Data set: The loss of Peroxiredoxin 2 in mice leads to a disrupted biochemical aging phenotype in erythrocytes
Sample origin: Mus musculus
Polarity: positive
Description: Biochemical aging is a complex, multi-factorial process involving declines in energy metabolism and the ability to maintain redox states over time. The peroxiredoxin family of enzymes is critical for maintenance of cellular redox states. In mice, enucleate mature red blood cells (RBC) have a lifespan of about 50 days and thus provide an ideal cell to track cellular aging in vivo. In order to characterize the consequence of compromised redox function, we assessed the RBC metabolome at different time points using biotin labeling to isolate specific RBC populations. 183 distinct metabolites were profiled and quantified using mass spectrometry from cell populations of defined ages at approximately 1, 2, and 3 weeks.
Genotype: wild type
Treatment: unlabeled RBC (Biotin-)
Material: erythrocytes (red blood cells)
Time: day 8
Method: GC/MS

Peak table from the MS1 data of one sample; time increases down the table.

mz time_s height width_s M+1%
282.1 722 7.9e4 2 -
68.1 722 7.2e4 1 -
149.2 722 7.1e4 2 -
206.2 723 1.2e5 3 -
95.1 723 1.5e5 2 -
202.4 723 6.2e4 2 -
145.1 724 2.6e5 2 -
96.1 724 2.0e5 2 -
69.2 724 1.7e5 2 -
84.1 724 1.5e5 1 -
81.1 724 1.3e5 2 -
57.1 724 1.3e5 1 -
54.1 724 1.1e5 1 -
93.0 724 1.1e5 4 -
83.2 724 1.0e5 1 -
133.1 724 1.0e5 3 -
98.1 724 9.4e4 1 -
97.2 724 9.0e4 2 -
82.0 724 8.9e4 1 -
131.1 724 8.7e4 2 -
85.1 724 7.2e4 1 -
70.1 724 6.5e4 1 -
72.3 724 2.0e5 1 -
129.4 724 1.9e5 2 -
74.2 724 1.8e5 4 -
56.2 724 1.1e5 1 -
145.4 724 1.1e5 2 -
130.2 724 9.4e4 1 -
123.1 724 7.8e4 2 -
71.0 724 7.6e4 1 -
199.2 724 7.1e4 2 -
132.0 724 6.8e4 3 -
59.2 724 6.6e4 1 -
143.1 724 6.3e4 2 -
280.9 725 8.8e4 2 -
185.4 725 8.6e4 1 -
130.7 725 8.4e4 2 -
95.0 725 1.3e5 1 -
177.0 726 6.3e4 2 -
205.4 726 8.8e4 1 -
